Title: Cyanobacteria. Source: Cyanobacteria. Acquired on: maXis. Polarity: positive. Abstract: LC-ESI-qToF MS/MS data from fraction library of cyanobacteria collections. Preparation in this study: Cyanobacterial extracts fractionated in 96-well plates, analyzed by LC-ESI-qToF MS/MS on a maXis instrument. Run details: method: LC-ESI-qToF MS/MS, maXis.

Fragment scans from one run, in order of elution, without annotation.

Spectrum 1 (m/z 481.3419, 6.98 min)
125.025:9 202.040:8 240.083:10 276.936:8 288.929:9 299.181:7 322.870:8 329.209:8 350.890:7 382.863:8 388.900:7 395.197:9 411.319:8 412.127:8 416.242:8 426.281:9 429.185:10 436.826:8 439.271:7 441.280:8 479.375:10 481.341:100

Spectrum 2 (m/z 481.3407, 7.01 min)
161.029:5 191.149:5 276.941:5 279.184:4 301.219:5 302.135:5 306.848:5 328.945:5 343.900:6 381.256:6 404.845:9 406.168:5 420.051:6 424.274:5 433.201:4 434.200:5 434.860:4 463.318:5 465.273:6 466.541:6 479.299:6 481.342:100

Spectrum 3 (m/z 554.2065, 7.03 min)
143.081:6 202.941:8 237.154:7 240.077:8 265.246:6 270.071:6 273.158:10 327.204:6 345.227:8 388.071:6 395.283:9 398.849:7 412.692:7 427.166:7 445.865:7 478.255:7 483.269:6 497.314:7 510.250:7 520.284:6 551.300:7 554.207:100

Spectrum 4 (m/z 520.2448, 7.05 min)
142.116:2 179.103:2 194.807:3 247.852:2 254.022:2 355.107:2 364.884:2 380.684:3 427.236:2 452.911:3 460.234:2 477.985:2 480.045:3 480.189:2 480.420:2 481.053:3 482.042:5 508.494:2 511.051:2 517.282:3 518.369:3 520.244:100

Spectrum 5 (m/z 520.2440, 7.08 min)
135.052:6 137.128:6 138.067:6 147.048:7 267.034:6 282.098:6 290.225:6 294.175:6 318.925:5 347.107:5 369.253:6 372.876:5 376.181:5 379.919:8 401.069:5 409.301:6 455.302:5 460.224:8 482.039:6 517.305:5 518.401:6 520.241:100

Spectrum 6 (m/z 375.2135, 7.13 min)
135.050:8 164.071:7 165.891:9 204.076:9 220.951:10 254.133:7 258.841:11 271.998:7 286.892:7 298.947:7 302.149:7 313.014:8 326.028:8 329.086:9 339.002:7 344.256:9 353.164:8 354.946:7 368.917:8 373.168:16 373.219:10 375.216:100

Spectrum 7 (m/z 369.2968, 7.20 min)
119.052:6 142.095:5 199.055:6 222.911:6 235.163:7 236.122:6 304.975:6 307.937:6 312.254:5 316.383:6 316.797:5 321.912:5 324.324:4 327.132:6 332.191:7 333.924:6 354.303:5 367.207:6 367.277:5 369.297:100

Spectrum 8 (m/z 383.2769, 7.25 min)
98.978:6 122.056:5 130.035:5 210.050:5 247.940:6 276.084:6 280.860:5 285.031:5 287.874:5 295.193:5 305.281:5 309.987:6 313.169:5 313.202:6 323.102:5 331.035:6 333.204:5 341.120:7 342.297:5 381.199:6 381.286:5 383.277:100

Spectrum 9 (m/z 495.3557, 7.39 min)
170.060:3 192.075:4 226.949:3 263.119:3 288.915:6 288.952:3 298.166:3 312.152:4 316.850:3 346.270:6 355.201:4 360.865:4 388.765:4 400.838:3 428.096:4 446.180:3 454.285:3 464.840:3 476.263:3 492.253:3 493.353:3 495.355:100

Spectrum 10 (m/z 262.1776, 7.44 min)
128.959:6 139.112:6 175.035:8 181.050:6 196.134:10 197.919:8 203.184:6 215.035:11 218.867:7 219.098:13 222.976:7 228.059:5 228.959:10 250.170:10 252.868:9 259.283:7 260.105:10 262.178:100

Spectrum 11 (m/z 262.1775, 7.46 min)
134.942:2 153.085:3 162.918:3 184.067:3 191.089:3 200.932:2 207.107:2 218.940:3 219.934:3 221.146:3 223.949:4 227.147:3 228.953:3 230.927:3 230.960:4 240.908:3 259.174:3 260.282:2 262.177:100

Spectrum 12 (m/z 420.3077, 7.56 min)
137.131:9 144.925:9 149.020:9 166.095:11 216.922:12 217.110:12 226.958:11 230.894:8 244.066:9 285.136:8 293.245:9 305.208:8 311.253:9 323.929:9 377.198:14 382.232:12 404.402:11 417.071:10 417.270:9 418.267:8 418.312:10 420.310:100

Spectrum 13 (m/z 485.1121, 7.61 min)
161.130:6 188.104:6 220.932:5 267.239:7 279.190:6 284.879:7 314.177:6 324.918:5 325.876:4 391.804:6 393.196:5 420.834:5 425.472:4 438.848:5 439.854:6 441.680:5 460.302:5 482.333:6 482.778:7 483.303:9 483.363:5 485.113:100

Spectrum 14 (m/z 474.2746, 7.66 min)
135.078:2 200.230:2 217.955:2 219.109:3 220.099:2 220.933:2 234.214:2 266.963:2 283.031:2 305.155:2 327.884:2 360.887:2 372.254:2 406.468:2 408.811:2 409.113:2 428.668:2 432.331:2 442.337:2 471.246:2 471.298:2 474.273:100

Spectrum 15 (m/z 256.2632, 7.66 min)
102.092:6 137.096:5 151.143:5 157.158:4 161.132:5 165.182:7 175.145:7 178.987:5 198.921:5 202.057:7 207.181:6 214.009:5 216.919:5 233.061:9 234.949:6 256.263:100

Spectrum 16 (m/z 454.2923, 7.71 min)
122.922:4 140.956:4 156.037:4 169.043:4 186.082:5 196.081:6 198.079:5 226.955:4 253.112:6 298.200:5 326.272:4 349.924:4 360.892:4 362.027:4 415.285:4 420.265:4 422.236:4 423.292:4 436.143:5 451.201:4 452.305:4 454.293:100

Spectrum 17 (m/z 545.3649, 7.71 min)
164.079:47 190.009:48 247.047:40 261.992:50 267.142:44 270.968:50 288.928:53 297.180:44 388.887:44 417.176:37 419.162:37 432.845:41 445.230:37 450.876:57 456.293:41 498.975:41 511.794:54 542.415:44 543.306:46 543.361:67 543.393:50 545.363:100

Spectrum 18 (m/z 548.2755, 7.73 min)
128.952:4 208.142:4 219.099:9 226.955:4 230.918:4 236.933:4 239.202:4 246.122:4 247.063:5 251.080:4 266.979:5 274.891:5 277.182:5 354.290:5 357.316:5 368.256:5 411.173:4 474.250:5 490.259:4 546.203:5 546.366:7 548.273:100

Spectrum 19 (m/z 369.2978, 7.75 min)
196.109:7 216.189:6 241.074:9 270.313:9 282.279:6 283.062:8 286.063:9 305.082:7 327.113:7 350.259:6 351.266:9 366.375:8 367.156:8 367.232:18 369.296:100

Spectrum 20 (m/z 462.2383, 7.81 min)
211.018:6 263.188:6 283.028:8 354.279:8 378.145:6 385.316:6 389.052:7 398.904:6 419.219:6 449.773:7 460.153:8 460.281:7 462.237:100

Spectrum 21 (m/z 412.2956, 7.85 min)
189.058:3 230.930:3 235.178:3 280.166:3 293.302:3 299.173:3 301.080:3 326.268:3 348.158:3 373.207:3 376.319:100 377.321:16 377.387:3 377.897:3 378.323:5 389.888:3 391.202:4 391.265:4 392.317:5 410.261:4 410.323:4 412.297:31

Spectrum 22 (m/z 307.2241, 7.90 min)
145.062:7 166.983:6 263.906:6 279.088:7 289.955:9 305.138:7 305.165:13 307.225:100

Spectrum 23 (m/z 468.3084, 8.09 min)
146.102:4 194.080:4 213.034:7 216.945:3 302.851:3 320.185:3 331.224:3 332.225:3 373.207:3 394.757:3 405.879:3 412.098:3 419.867:3 425.998:3 429.848:3 438.282:3 442.178:4 464.818:3 465.277:3 466.368:3 466.536:38 468.309:100

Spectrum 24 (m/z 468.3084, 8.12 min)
135.050:3 140.064:2 145.105:2 195.087:2 218.040:2 260.091:2 330.191:2 330.911:2 331.219:7 332.222:4 336.853:2 352.841:2 354.256:2 357.786:3 381.344:2 399.206:2 415.157:2 449.279:2 465.259:2 465.470:2 466.532:26 468.308:100

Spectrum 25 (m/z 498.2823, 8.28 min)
137.093:3 202.900:3 216.063:3 226.952:14 228.071:3 269.120:3 288.164:4 297.149:3 325.136:3 339.276:3 355.249:3 360.879:3 362.923:6 390.850:5 396.062:3 426.832:3 494.565:7 495.570:15 496.317:8 496.394:3 496.571:4 498.284:100

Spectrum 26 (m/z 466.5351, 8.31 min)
165.121:7 175.820:7 226.955:8 264.928:6 308.873:5 330.861:6 334.866:6 351.286:5 378.819:6 440.226:7 464.290:6 466.534:100

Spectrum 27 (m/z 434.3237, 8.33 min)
226.955:3 227.963:5 228.977:4 235.144:4 238.104:3 247.172:3 278.171:4 287.874:3 288.918:3 293.183:3 302.889:3 304.189:3 305.197:3 306.192:3 365.264:5 387.318:3 396.273:3 431.963:3 434.323:100

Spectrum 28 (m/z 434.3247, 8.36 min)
135.078:4 158.000:3 160.983:3 228.956:3 252.868:3 268.125:4 279.204:4 288.915:3 297.153:4 301.174:3 304.187:3 323.187:3 335.857:3 340.039:5 386.989:3 391.084:3 419.280:3 431.384:3 432.265:3 432.294:4 432.741:3 434.323:100

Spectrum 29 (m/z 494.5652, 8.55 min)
215.152:6 220.931:11 222.934:3 226.947:8 270.317:4 288.924:12 292.910:4 301.177:5 310.912:4 362.933:4 401.253:4 423.247:4 424.904:5 444.809:4 445.907:4 453.284:5 454.323:4 454.976:5 463.284:5 469.796:4 480.360:5 494.565:100

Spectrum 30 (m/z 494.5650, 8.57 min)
165.062:4 211.093:3 224.919:3 226.951:11 235.126:3 241.999:4 242.293:4 244.925:4 283.171:3 288.921:10 289.930:3 292.914:3 301.136:3 331.799:3 356.917:8 393.260:3 422.375:3 430.839:3 465.389:4 492.439:3 492.561:7 494.565:100

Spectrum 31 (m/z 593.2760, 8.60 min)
158.969:8 279.157:8 281.159:7 294.937:6 295.146:6 298.159:7 443.799:7 445.209:7 447.216:10 461.216:7 462.225:9 463.240:7 466.540:7 473.231:8 493.247:10 526.855:8 533.253:23 534.256:17 535.272:6 555.846:8 577.507:6 593.275:100

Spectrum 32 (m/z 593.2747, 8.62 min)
178.118:7 191.141:10 279.194:8 282.282:8 306.185:9 336.331:8 362.928:8 456.833:8 461.225:7 461.254:17 494.569:8 505.229:12 509.814:8 526.389:9 528.876:9 533.249:22 534.250:14 551.450:8 565.242:11 566.397:9 590.798:9 593.275:100

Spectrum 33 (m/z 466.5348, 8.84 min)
159.010:6 230.057:6 242.286:4 243.180:7 267.793:8 277.176:5 295.190:8 306.050:8 361.947:6 367.256:5 369.843:6 427.409:6 437.275:6 443.171:9 466.536:100

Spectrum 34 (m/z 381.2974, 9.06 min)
90.089:4 109.099:15 110.118:5 145.943:4 186.228:4 191.034:4 237.010:4 239.236:4 245.171:5 263.130:4 270.314:4 296.200:4 301.163:4 313.168:4 313.220:4 317.854:5 323.177:6 324.326:4 331.205:4 338.346:4 379.315:4 381.298:100

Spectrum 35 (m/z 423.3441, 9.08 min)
133.979:5 135.048:5 151.011:5 200.921:6 216.925:4 226.949:8 235.132:5 240.923:4 288.921:26 308.893:5 313.211:6 338.873:5 341.204:5 354.320:6 358.268:4 368.130:5 377.062:5 379.210:5 392.234:5 421.177:5 421.287:5 423.345:100

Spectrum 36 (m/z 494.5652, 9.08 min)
226.953:5 232.096:5 254.292:6 271.329:4 274.792:3 288.921:11 330.835:4 362.928:4 376.865:5 381.248:4 382.301:4 385.167:4 423.335:4 424.357:4 425.361:4 450.166:3 455.122:4 457.105:4 469.270:4 476.311:4 492.827:4 494.566:100

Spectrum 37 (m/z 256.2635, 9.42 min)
115.113:8 135.032:6 141.167:7 145.974:6 173.129:7 178.988:15 187.082:6 193.161:8 217.876:9 232.961:6 234.939:9 241.050:9 254.067:6 254.181:6 256.264:100

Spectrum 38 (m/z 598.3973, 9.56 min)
158.967:6 226.948:9 233.179:7 254.085:7 269.963:6 364.708:7 417.895:7 430.136:6 460.951:6 461.250:6 467.357:6 472.292:7 558.900:7 562.340:8 563.355:7 582.751:7 587.406:8 595.421:6 595.912:6 595.946:6 596.413:6 598.397:100

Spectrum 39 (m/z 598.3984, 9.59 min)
198.177:6 200.039:7 226.946:14 263.124:6 265.162:8 276.153:7 288.917:7 306.862:7 354.219:7 362.919:8 438.362:7 490.396:9 550.997:7 561.870:6 562.356:7 576.700:7 587.890:6 595.127:6 596.409:10 596.446:6 596.647:8 598.398:100

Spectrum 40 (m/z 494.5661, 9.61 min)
226.950:5 227.955:1 240.167:1 240.259:1 244.122:1 271.312:1 288.919:6 290.904:2 306.889:1 356.910:1 378.827:2 397.340:1 400.827:2 419.317:1 424.888:1 430.905:1 452.470:1 457.144:1 491.362:1 491.459:2 492.544:4 494.566:100

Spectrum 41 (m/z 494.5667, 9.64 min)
158.963:2 175.158:2 203.907:2 226.950:6 240.264:1 271.321:1 288.926:3 294.936:2 354.866:1 358.957:2 362.918:2 381.297:1 394.336:1 445.732:1 453.788:2 460.283:2 460.774:1 468.966:1 490.292:1 491.748:2 492.548:1 494.563:100

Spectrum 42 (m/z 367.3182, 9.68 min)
155.855:5 162.987:3 191.025:4 252.846:3 252.872:3 293.125:3 297.894:3 301.174:4 316.333:3 350.266:3 364.162:3 365.093:4 367.318:100

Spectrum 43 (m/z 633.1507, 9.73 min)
106.952:11 158.963:9 226.951:57 262.256:9 288.915:9 294.946:9 362.923:46 379.187:10 430.912:39 437.216:9 438.857:10 498.894:16 503.314:11 570.379:9 580.874:10 598.388:13 598.909:12 615.150:9 628.466:10 630.508:9 631.438:16 633.151:100

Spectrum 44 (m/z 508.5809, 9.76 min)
102.065:8 158.968:8 256.302:7 275.162:8 284.322:8 296.327:7 306.890:6 307.900:6 329.241:6 375.919:7 397.221:6 415.896:6 438.770:7 439.133:7 441.133:6 483.230:8 490.410:8 493.548:7 499.344:7 505.326:8 506.566:6 508.581:100

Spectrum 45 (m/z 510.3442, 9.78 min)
170.998:6 226.953:6 308.893:5 329.241:11 347.780:5 393.920:9 432.042:5 432.258:5 444.811:5 446.900:5 449.238:5 453.788:5 471.100:6 508.367:7 508.583:100 510.344:52

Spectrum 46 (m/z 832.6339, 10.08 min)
158.962:7 185.987:6 226.951:15 227.952:7 288.923:10 289.927:6 292.243:6 360.324:11 414.260:6 425.362:7 430.914:17 477.837:8 494.568:23 495.172:7 495.301:100 495.522:6 495.576:16 496.300:33 498.291:6 581.547:7 597.829:8 628.860:6

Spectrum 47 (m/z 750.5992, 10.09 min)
189.008:5 207.144:6 226.947:11 301.151:14 304.159:5 361.179:5 363.866:5 410.467:5 413.266:100 414.271:34 415.272:13 419.296:5 455.286:8 455.316:6 494.570:7 498.886:4 546.944:5 613.163:5 617.859:5 709.387:7 712.384:7 747.861:13

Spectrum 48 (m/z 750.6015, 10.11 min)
172.117:9 189.014:10 221.078:10 222.979:10 301.140:18 320.859:9 360.320:18 409.331:8 411.472:9 413.267:100 414.273:22 415.264:11 417.192:10 512.006:8 635.431:9 656.209:9 706.775:9 709.369:18 710.396:8 711.362:13 746.897:9 747.834:8

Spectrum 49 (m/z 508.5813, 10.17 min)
152.960:6 166.084:5 172.132:5 226.946:5 226.967:6 256.321:5 284.323:5 305.159:5 306.900:5 308.894:5 333.193:5 362.921:5 371.154:5 376.893:5 410.467:6 439.156:4 441.351:5 472.769:6 492.546:4 506.522:5 506.571:5 508.581:100

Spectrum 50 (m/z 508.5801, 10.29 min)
145.906:7 166.088:7 206.877:5 234.964:6 254.259:7 256.303:5 270.316:7 271.322:5 284.288:6 284.339:6 288.924:6 301.177:5 303.766:7 306.896:6 353.166:5 442.868:6 464.088:5 483.806:5 490.598:7 505.808:6 506.559:9 508.578:100

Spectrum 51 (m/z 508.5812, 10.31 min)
128.072:6 158.969:6 170.119:8 224.953:5 226.262:8 226.954:11 242.280:5 256.297:6 270.314:4 287.836:5 303.894:5 360.320:7 444.339:6 447.782:7 453.850:8 456.823:5 489.817:5 505.196:4 505.365:5 506.559:4 508.579:100

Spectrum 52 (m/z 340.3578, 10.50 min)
109.099:2 125.094:3 126.089:2 130.134:3 135.002:3 135.124:2 142.125:2 145.143:3 170.153:2 184.171:2 212.199:2 257.114:2 270.974:2 300.900:3 301.072:2 303.303:3 322.306:2 324.291:3 338.180:3 338.245:2 338.340:21 340.357:100

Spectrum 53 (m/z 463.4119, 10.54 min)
94.122:34 103.952:26 158.962:37 226.950:67 294.941:27 346.341:33 352.801:26 443.250:26 461.246:25 463.409:100

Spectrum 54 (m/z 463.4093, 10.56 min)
111.947:44 158.967:100 226.950:97 228.902:37 230.915:43 240.269:60 263.127:49 270.340:38 282.885:46 305.173:40 420.369:42 428.229:42 443.817:38 459.389:39 460.281:39 460.320:51 461.803:52 463.412:41

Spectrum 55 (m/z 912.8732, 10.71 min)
148.080:8 216.921:7 226.952:13 243.938:7 254.983:6 282.315:6 336.921:6 418.843:6 430.907:7 442.309:5 494.489:7 494.562:100 495.563:34 496.571:5 497.575:7 498.832:6 517.459:5 557.879:9 577.123:6 634.857:6 646.820:9 803.755:6

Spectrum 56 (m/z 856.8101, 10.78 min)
158.962:2 226.952:9 242.925:4 243.947:3 270.981:2 315.155:10 362.930:3 394.875:2 438.502:23 439.505:6 440.505:2 441.297:100 441.659:2 442.300:28 443.304:5 459.308:3 482.324:3 674.829:3 689.467:2 719.852:2 735.775:2 853.547:2

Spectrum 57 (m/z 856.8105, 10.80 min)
158.967:3 171.001:2 226.951:6 280.896:2 315.157:6 345.138:2 362.930:3 364.945:2 391.296:2 436.243:2 438.503:13 439.505:8 440.511:5 441.298:100 442.300:27 442.681:3 443.298:8 459.320:3 482.326:5 493.344:2 649.723:2 775.797:2

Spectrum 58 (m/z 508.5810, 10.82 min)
90.975:4 174.950:3 184.885:5 226.949:7 235.052:3 256.290:4 270.316:7 307.911:4 308.886:4 346.797:5 348.789:4 352.837:3 371.156:4 373.160:4 374.892:4 414.780:4 441.297:14 441.349:4 442.307:5 456.840:4 506.466:4 508.579:100

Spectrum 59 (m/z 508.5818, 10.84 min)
184.892:2 191.068:2 226.949:7 228.961:2 256.296:2 257.302:2 270.317:2 306.893:4 336.794:2 362.925:2 441.297:24 442.294:5 442.862:2 469.796:2 471.720:2 471.779:2 474.308:2 482.339:2 505.435:2 506.521:2 506.566:4 508.579:100

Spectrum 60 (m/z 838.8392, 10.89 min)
158.961:20 226.951:100 227.956:6 271.892:8 294.935:12 320.865:7 362.925:27 362.995:7 407.752:6 418.138:8 430.916:16 465.516:7 498.902:21 524.408:6 566.886:45 567.652:9 634.876:14 702.858:47 704.861:8 736.859:6 751.294:6 770.856:20
